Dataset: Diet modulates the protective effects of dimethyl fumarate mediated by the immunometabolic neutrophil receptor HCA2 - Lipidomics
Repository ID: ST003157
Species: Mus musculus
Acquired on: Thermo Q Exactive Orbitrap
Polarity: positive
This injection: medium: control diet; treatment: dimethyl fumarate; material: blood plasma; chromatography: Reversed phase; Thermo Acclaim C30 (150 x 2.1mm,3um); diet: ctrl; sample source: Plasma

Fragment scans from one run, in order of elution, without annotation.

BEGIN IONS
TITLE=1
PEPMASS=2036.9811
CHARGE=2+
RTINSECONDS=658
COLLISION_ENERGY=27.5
341.3062 40
625.5202 71
626.5270 55
627.5358 89
628.5458 27
649.5186 999
650.5214 428
650.6273 21
651.5252 94
675.5362 24
749.5105 68
750.5197 43
773.5116 618
774.5145 254
775.5224 57
808.5861 131
809.5930 57
810.6030 212
811.6102 48
824.6209 38
832.5856 902
833.5900 443
834.5948 98
858.6011 20
1600.8494 21
1620.1947 29
1621.2036 23
1642.1833 43
1643.1826 51
3878.4727 25
END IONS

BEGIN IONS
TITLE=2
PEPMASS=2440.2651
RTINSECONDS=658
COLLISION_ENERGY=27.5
173.9446 49
180.7847 55
184.0736 408
190.7197 62
198.0894 120
341.3076 106
507.3505 89
588.6202 77
611.9559 81
627.5395 124
649.5187 999
650.5229 261
658.9425 94
773.5071 557
774.5136 124
776.7817 94
832.5844 503
833.5903 181
1216.2875 107
END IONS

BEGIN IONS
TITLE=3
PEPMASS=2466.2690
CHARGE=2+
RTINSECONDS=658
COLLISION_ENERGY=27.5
410.5226 64
514.5609 43
595.7709 50
627.5336 52
649.5197 947
650.5210 402
665.8149 49
675.5356 147
676.5405 97
711.5043 45
773.5122 633
774.5081 270
799.5308 63
816.0625 54
832.5859 999
833.5881 429
834.5945 121
858.6002 133
1642.1989 71
2079.5544 58
2941.8440 61
END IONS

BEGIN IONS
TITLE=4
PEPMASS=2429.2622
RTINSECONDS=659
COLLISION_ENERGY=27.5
169.2045 28
171.8955 25
184.0736 263
198.0894 151
217.6097 28
221.0347 28
222.5881 30
252.3244 29
277.9652 33
277.9971 29
306.6709 33
341.3072 66
599.5034 101
600.5131 71
625.5219 67
627.5365 62
628.5450 61
649.5180 999
649.6219 56
650.5218 534
651.5315 127
723.4951 77
749.5145 58
773.5140 547
774.5138 239
783.5798 68
808.5846 55
832.5845 519
833.5914 302
834.5899 77
963.9857 44
1128.3361 47
1853.6210 49
2039.0619 52
END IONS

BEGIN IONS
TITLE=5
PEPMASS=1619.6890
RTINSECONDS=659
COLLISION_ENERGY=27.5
124.9995 30
146.9819 36
184.0739 999
198.0892 23
649.5172 61
650.5234 42
810.6052 39
END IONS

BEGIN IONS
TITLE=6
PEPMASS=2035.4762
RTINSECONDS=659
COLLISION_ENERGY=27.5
144.1200 21
146.9823 222
184.0736 169
187.8435 26
198.0892 115
245.3071 27
258.9106 28
341.3075 65
625.5215 96
627.5390 62
628.5406 43
649.5185 999
649.6224 56
650.5219 208
651.5273 41
679.4158 35
703.1017 33
749.5135 86
773.5086 367
774.5184 55
779.4512 37
779.6022 41
808.5829 58
832.5869 314
833.5920 50
END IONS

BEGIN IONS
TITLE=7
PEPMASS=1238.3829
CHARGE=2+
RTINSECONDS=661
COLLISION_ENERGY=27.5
198.0895 34
341.3068 46
346.7068 24
489.0023 22
489.2424 35
625.5222 25
627.5356 84
628.5428 48
648.5699 42
649.5180 999
650.5222 517
651.5275 115
675.5318 46
749.5133 51
773.5107 483
774.5132 286
775.5249 68
779.4797 27
799.5307 32
808.5929 25
832.5870 470
833.5893 313
834.5963 66
1068.3228 24
1427.5200 27
1510.0907 31
1523.4230 24
END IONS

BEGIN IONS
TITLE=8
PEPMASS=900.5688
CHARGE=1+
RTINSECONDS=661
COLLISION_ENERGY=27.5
85.9459 24
86.0967 260
91.9485 51
91.9543 46
146.9823 467
188.0085 28
326.3921 22
341.3055 74
519.5571 22
604.8871 26
606.3713 28
627.5338 88
649.4110 41
649.5192 999
773.5091 298
801.3620 29
832.5793 153
END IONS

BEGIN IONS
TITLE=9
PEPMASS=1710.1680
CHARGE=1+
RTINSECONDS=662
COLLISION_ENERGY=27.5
146.9813 405
161.4975 257
210.4232 273
288.3347 313
649.5233 999
650.5206 738
726.8672 427
773.5095 653
832.5812 515
871.3339 514
END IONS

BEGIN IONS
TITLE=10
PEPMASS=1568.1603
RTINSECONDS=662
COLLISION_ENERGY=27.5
126.2667 36
138.7558 43
140.7232 44
146.9817 265
146.9918 45
182.5692 53
184.0738 999
248.2903 52
291.8511 48
316.6640 54
439.0587 57
548.1271 72
571.6876 65
577.5245 107
597.0751 78
599.5059 244
603.5391 103
625.5217 195
723.4938 89
749.5062 152
782.5740 157
808.5954 162
810.6201 65
END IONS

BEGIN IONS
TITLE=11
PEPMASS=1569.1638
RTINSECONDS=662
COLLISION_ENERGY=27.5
111.9232 29
146.9815 203
162.8949 33
179.0054 35
184.0738 999
198.0899 60
250.3167 44
317.8404 58
340.0381 49
411.7138 46
506.8904 94
599.5093 80
625.5179 132
626.5259 79
749.5138 77
750.5155 76
782.5689 83
783.5701 68
983.1902 64
1213.0675 72
END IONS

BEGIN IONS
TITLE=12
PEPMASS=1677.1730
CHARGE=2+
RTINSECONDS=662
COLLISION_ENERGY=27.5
301.9726 400
315.5689 443
649.5247 745
786.6146 625
787.6097 701
808.5848 794
809.5890 999
2383.2043 626
2679.7026 611
END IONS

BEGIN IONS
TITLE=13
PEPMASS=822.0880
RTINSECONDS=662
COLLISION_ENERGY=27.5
91.9515 171
157.9926 46
184.0740 999
185.0773 112
204.0993 42
270.1639 36
290.9976 40
323.3097 36
508.3409 40
721.8021 44
745.2055 38
774.3856 44
END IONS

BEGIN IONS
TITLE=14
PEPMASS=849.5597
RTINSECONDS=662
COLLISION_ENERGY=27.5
86.0967 71
91.9486 41
91.9549 31
184.0739 999
185.0777 135
847.7310 21
END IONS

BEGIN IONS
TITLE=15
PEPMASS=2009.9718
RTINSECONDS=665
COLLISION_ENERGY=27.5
184.0734 999
259.7721 357
338.2473 350
356.5598 358
376.4090 375
502.3319 483
710.0315 408
END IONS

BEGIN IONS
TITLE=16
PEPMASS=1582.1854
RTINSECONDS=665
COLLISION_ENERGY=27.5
146.9821 85
184.0738 999
288.4911 67
374.7116 70
465.6566 64
496.6183 74
625.5137 79
678.9352 68
749.5167 93
1107.3204 74
1128.4501 79
1365.8455 79
END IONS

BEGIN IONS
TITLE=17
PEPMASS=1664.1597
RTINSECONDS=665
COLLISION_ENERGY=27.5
114.9601 225
133.4573 254
146.9813 369
149.9099 291
150.6303 322
184.0733 520
248.2307 396
363.7525 441
374.3058 494
406.0348 479
505.3406 473
564.3138 521
685.7106 506
697.2103 519
911.5564 568
1096.4587 568
1249.7169 530
1407.7352 605
1540.8209 999
1598.8575 681
END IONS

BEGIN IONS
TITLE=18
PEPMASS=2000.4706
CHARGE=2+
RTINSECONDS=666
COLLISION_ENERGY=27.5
356.6284 21
399.6836 24
425.1982 27
475.1099 23
507.3961 36
603.5392 139
604.5403 70
625.5189 808
626.5234 289
627.5255 63
649.5193 245
650.5250 87
651.5356 40
731.3153 25
749.5110 699
749.6415 46
750.5118 200
751.5198 38
773.5109 170
774.5161 39
800.6205 41
808.5853 999
808.7365 51
809.5868 419
810.5966 62
832.5859 195
833.5850 100
834.6000 58
1414.9312 31
1521.7249 30
1595.1669 55
END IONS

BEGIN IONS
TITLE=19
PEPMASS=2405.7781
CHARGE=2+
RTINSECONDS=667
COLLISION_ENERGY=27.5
410.8030 47
603.5386 119
604.5397 108
625.5201 660
626.5239 244
627.5193 64
649.5193 200
650.5239 105
749.5083 562
750.5154 201
773.5108 162
774.5067 62
792.6218 57
808.5850 999
809.5922 399
810.5944 74
832.5797 256
833.5954 141
834.6002 87
898.1517 67
2041.4960 65
2159.6226 72
3269.7903 73
4333.6416 86
END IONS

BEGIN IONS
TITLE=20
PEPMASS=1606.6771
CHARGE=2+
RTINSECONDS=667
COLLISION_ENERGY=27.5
262.3735 102
582.2111 110
625.5188 999
626.5159 130
649.5212 454
736.2945 120
749.5085 654
750.5171 143
773.5166 258
808.5844 887
809.5914 182
832.5876 253
866.8315 143
1064.1617 147
1353.3069 147
1994.0363 163
END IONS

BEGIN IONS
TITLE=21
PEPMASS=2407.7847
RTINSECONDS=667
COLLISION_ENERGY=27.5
184.0736 999
198.0891 323
205.0672 99
212.6506 106
213.3045 90
218.9880 115
222.0318 104
321.6219 115
357.5765 125
392.7642 111
395.6969 111
465.2413 157
478.0926 127
603.5392 325
618.9020 143
625.5207 768
626.5219 629
627.5250 174
649.5195 215
650.5269 164
651.5306 201
652.5411 157
749.5155 539
750.5085 236
775.5253 261
808.5939 590
809.5876 622
810.6014 181
833.5927 167
834.5920 174
886.7988 161
1420.3868 177
2026.1772 171
END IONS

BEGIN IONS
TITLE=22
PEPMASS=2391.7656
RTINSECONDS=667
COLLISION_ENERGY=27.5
180.6978 72
184.0738 972
198.0891 380
384.5519 90
409.7263 124
502.3306 285
506.3560 193
603.5356 252
625.5171 999
626.5250 127
649.5078 130
686.7320 125
749.5115 620
750.5170 206
786.6053 116
808.5889 725
809.5884 149
860.7313 149
1045.2771 129
1477.5033 126
1531.4242 137
END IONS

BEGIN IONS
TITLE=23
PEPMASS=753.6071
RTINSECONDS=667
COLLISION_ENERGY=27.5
86.0966 29
91.9492 224
91.9557 73
124.9994 21
184.0739 999
223.0246 22
326.3637 30
617.8027 25
END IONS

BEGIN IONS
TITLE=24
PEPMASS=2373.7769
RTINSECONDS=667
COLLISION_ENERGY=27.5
184.0739 999
185.0776 81
198.0889 31
625.5149 70
626.5226 21
627.5264 22
749.5110 33
750.5191 41
786.6044 61
787.6106 35
808.5854 68
809.5857 33
810.5939 29
END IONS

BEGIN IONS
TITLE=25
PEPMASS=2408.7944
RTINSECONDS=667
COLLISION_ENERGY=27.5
184.0739 999
297.4074 134
316.2527 124
396.2494 122
618.5523 171
625.5170 404
749.5105 178
750.5145 231
808.5850 362
809.5891 195
923.7594 147
957.0448 154
END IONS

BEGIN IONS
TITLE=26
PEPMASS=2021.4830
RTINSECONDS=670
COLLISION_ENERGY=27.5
140.7705 113
146.9817 289
154.4976 115
184.0736 499
261.0988 156
303.8360 171
386.3321 150
603.5328 205
625.5231 999
626.5306 206
749.5150 467
808.5854 599
1088.8403 226
1229.1365 243
1513.2788 240
END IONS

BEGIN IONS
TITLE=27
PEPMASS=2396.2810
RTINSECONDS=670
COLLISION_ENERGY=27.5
170.8271 61
184.0738 988
185.6151 73
198.0889 261
201.5089 77
227.2064 77
236.9731 83
376.8444 100
603.5394 341
604.5457 113
625.5188 999
626.5208 816
627.5243 288
649.5170 145
651.5362 203
652.5448 147
654.8392 115
692.2425 114
749.5112 583
750.5162 369
751.5189 232
775.5344 132
808.5823 741
809.5882 767
810.5907 151
833.5989 129
1030.1909 109
1297.8811 119
1509.6725 139
1721.4492 131
END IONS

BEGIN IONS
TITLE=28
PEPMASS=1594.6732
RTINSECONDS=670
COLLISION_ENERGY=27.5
146.9822 479
184.0741 36
198.0895 61
465.2396 43
603.5359 276
604.5418 34
625.5184 999
626.5217 111
749.5115 501
750.5121 64
808.5852 490
809.5864 70
END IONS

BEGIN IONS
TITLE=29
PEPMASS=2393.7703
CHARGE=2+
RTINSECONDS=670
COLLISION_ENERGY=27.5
465.2381 31
603.5367 124
604.5369 33
625.5179 574
626.5214 217
627.5322 38
649.5196 107
650.5231 42
651.5403 53
749.5116 559
750.5146 205
751.5155 27
773.5128 78
774.5136 47
775.5248 35
800.6196 48
801.6122 26
808.5850 999
809.5892 388
810.5917 81
832.5820 151
833.5851 73
834.6028 53
1252.8694 21
1594.1687 70
1595.1743 47
1596.1791 31
1620.2041 24
2127.2485 24
2372.3486 20
2589.0281 22
3943.3030 27
END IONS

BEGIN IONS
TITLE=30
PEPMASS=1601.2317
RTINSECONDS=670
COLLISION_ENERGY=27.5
124.9995 41
184.0739 999
185.0775 138
186.0780 44
198.0901 76
502.3316 157
503.3347 78
506.3611 81
507.3668 51
603.5379 31
840.5226 24
841.5326 29
980.7814 21
1207.8568 20
END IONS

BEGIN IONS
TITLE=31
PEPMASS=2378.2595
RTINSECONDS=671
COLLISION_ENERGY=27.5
184.0739 999
193.8879 35
198.0894 248
234.3884 36
310.6935 46
378.2585 44
462.6368 43
502.3296 360
503.3380 71
506.3620 253
596.3909 54
603.5406 210
625.5224 183
663.4424 56
749.5155 141
786.6038 97
787.5997 66
805.5787 167
808.5830 234
824.5493 130
916.2781 61
1109.5238 51
1198.3844 189
1198.8834 164
1199.3765 108
1433.2260 67
2090.4124 63
2310.3521 71
END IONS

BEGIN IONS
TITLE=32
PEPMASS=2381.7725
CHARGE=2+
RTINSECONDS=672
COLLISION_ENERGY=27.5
603.5363 118
604.5403 52
625.5184 602
626.5219 249
627.5256 42
749.5116 550
750.5145 248
751.5182 39
800.6177 44
801.6238 26
808.5849 999
809.5877 484
810.5914 100
1594.1846 73
1595.1793 89
1596.1788 39
END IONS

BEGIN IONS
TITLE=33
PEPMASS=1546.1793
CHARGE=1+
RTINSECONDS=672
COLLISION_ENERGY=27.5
124.9999 23
184.0739 999
185.0773 60
END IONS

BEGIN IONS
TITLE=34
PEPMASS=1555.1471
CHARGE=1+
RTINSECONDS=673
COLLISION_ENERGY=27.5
125.0000 42
184.0739 999
185.0779 51
786.6079 27
787.6119 35
END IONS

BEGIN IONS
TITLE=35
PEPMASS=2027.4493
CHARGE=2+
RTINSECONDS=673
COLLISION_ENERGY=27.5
362.2002 319
424.8419 333
467.2517 350
515.6481 312
744.8018 367
749.5125 516
808.5914 999
1340.5032 471
1630.5084 428
2149.5847 539
2592.8108 520
END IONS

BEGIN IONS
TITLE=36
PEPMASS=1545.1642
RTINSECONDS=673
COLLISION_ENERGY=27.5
112.0389 27
115.4490 27
124.1827 29
153.2950 31
183.1876 36
184.0740 999
185.0762 54
247.7045 42
294.2101 42
365.0542 44
1160.2772 58
END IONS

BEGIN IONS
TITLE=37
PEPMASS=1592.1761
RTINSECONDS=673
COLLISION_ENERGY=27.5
137.7961 125
152.1015 120
182.9685 161
184.0736 999
198.0894 337
248.5369 163
474.5530 219
477.6573 224
502.3342 490
506.3661 507
824.5547 288
END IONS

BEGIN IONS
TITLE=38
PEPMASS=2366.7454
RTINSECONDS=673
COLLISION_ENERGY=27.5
184.0737 999
197.3136 32
198.0891 38
213.5680 35
400.7412 43
555.8541 42
625.5188 181
749.5149 92
786.6056 80
808.5863 153
1085.0376 59
1767.0033 59
END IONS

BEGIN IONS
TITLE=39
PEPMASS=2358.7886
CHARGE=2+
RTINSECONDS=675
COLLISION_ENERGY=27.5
786.6023 999
787.6060 214
800.6164 36
808.5851 55
1572.2009 284
1573.1981 149
END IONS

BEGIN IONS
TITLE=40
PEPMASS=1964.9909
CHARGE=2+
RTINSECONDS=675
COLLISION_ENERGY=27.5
603.5358 25
786.6024 999
787.6056 346
788.6102 47
800.6188 62
801.6169 29
808.5760 30
1572.2062 199
1573.2057 151
1574.1985 25
END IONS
